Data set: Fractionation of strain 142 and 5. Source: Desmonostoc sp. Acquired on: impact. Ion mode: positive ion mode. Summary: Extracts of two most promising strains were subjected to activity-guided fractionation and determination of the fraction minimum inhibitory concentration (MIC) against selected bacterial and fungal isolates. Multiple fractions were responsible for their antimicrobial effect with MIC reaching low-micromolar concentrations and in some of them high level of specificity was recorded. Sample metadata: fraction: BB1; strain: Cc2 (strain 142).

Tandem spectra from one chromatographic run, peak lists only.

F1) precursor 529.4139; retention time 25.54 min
strong (>30%): 529.413
weak (<5%): 117.091

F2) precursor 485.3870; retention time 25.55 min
strong (>30%): 485.387
medium (5-30%): 485.312

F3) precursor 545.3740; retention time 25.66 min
strong (>30%): 545.372
weak (<5%): 543.432 543.359

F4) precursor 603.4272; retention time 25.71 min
strong (>30%): 603.414

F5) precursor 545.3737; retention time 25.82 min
strong (>30%): 545.371
medium (5-30%): 543.429
weak (<5%): 543.367

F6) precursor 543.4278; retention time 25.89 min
strong (>30%): 543.429
medium (5-30%): 543.369

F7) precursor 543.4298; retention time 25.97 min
strong (>30%): 543.428
medium (5-30%): 543.355 543.295

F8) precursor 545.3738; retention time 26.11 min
strong (>30%): 545.371
weak (<5%): 543.421

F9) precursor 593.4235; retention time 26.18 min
strong (>30%): 593.424
medium (5-30%): 591.402 316.205 315.197

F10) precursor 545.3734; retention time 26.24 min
strong (>30%): 545.372
weak (<5%): 544.427

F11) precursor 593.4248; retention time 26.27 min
strong (>30%): 593.424
medium (5-30%): 591.413 591.372 316.200 315.198
weak (<5%): 301.215

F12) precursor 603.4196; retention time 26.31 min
strong (>30%): 603.414

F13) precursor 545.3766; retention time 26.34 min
strong (>30%): 545.373
weak (<5%): 543.353

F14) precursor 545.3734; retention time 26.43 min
strong (>30%): 545.371

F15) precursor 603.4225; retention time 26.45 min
strong (>30%): 603.414

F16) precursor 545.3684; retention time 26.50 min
strong (>30%): 545.372
weak (<5%): 543.353

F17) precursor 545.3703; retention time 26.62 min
strong (>30%): 545.371

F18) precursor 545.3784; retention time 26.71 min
strong (>30%): 545.373
weak (<5%): 543.351

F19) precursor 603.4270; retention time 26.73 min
strong (>30%): 603.414
weak (<5%): 603.913

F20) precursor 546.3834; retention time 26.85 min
strong (>30%): 545.372
medium (5-30%): 546.375
weak (<5%): 545.299

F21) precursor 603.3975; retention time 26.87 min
strong (>30%): 603.413

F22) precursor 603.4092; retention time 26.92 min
strong (>30%): 603.415

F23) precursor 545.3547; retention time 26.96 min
strong (>30%): 543.350

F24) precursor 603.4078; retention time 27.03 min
strong (>30%): 603.415

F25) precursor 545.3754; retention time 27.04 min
strong (>30%): 545.372

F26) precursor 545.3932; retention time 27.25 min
strong (>30%): 545.372

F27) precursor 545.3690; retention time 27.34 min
strong (>30%): 545.372
weak (<5%): 543.391

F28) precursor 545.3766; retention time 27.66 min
strong (>30%): 545.372
weak (<5%): 543.356

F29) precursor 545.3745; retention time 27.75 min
strong (>30%): 545.372
weak (<5%): 543.357

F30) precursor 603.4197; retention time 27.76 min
strong (>30%): 603.412

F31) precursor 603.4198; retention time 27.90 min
strong (>30%): 603.413
weak (<5%): 602.479

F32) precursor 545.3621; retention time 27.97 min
strong (>30%): 545.371
weak (<5%): 544.385

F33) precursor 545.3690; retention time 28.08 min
strong (>30%): 545.371
weak (<5%): 543.362

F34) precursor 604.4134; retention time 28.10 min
strong (>30%): 603.414
medium (5-30%): 604.418

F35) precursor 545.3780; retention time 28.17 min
strong (>30%): 545.371

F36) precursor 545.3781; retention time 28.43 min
strong (>30%): 545.372
weak (<5%): 543.354 158.964

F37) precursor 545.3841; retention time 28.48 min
strong (>30%): 543.392

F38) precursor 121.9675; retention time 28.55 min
strong (>30%): 107.074 106.066
medium (5-30%): 120.081 92.051

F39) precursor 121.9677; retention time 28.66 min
strong (>30%): 107.074 106.066
medium (5-30%): 120.083 108.076

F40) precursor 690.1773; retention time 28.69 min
strong (>30%): 690.179
medium (5-30%): 226.953

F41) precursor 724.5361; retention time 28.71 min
strong (>30%): 724.869 724.532 724.201

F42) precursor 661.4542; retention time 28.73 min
strong (>30%): 661.457
medium (5-30%): 158.966
weak (<5%): 226.951

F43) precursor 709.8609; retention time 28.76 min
strong (>30%): 709.858
weak (<5%): 690.172 226.952

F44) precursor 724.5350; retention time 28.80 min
strong (>30%): 724.534
weak (<5%): 722.856 710.259 707.252 701.514 352.894 226.956

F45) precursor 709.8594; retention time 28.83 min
strong (>30%): 709.861
weak (<5%): 708.262 708.101 698.842 686.841 686.509 686.173 226.951

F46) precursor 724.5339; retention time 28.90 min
strong (>30%): 724.535
weak (<5%): 722.869 722.781 722.527 722.258 710.259 707.268 706.752 451.182 226.955

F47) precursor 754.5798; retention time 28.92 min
strong (>30%): 754.581 752.997
medium (5-30%): 752.495 738.773 226.953
weak (<5%): 752.915 744.474 737.281 733.881 731.201

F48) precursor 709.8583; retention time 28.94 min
strong (>30%): 709.860
weak (<5%): 708.119 698.587 698.446 695.269 690.845 690.521 690.177 686.513 226.956

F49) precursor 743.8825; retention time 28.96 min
strong (>30%): 743.881
medium (5-30%): 724.201 720.868 708.464
weak (<5%): 742.266 742.062 731.097 724.526 709.473 226.956

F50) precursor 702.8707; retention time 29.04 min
strong (>30%): 362.931 226.955
medium (5-30%): 701.188 430.917 363.935 294.944 158.968
weak (<5%): 700.848 498.906 227.961

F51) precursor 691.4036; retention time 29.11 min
strong (>30%): 691.404
medium (5-30%): 226.953
weak (<5%): 420.884 352.908 216.926 158.963

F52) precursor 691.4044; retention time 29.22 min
strong (>30%): 691.404
weak (<5%): 226.953

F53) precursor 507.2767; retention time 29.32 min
strong (>30%): 505.341
medium (5-30%): 507.274 195.006

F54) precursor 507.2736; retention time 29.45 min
strong (>30%): 505.341
medium (5-30%): 507.280 195.006
weak (<5%): 313.279

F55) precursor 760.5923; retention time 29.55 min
strong (>30%): 184.076
medium (5-30%): 760.591

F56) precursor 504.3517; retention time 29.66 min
strong (>30%): 504.349 503.322
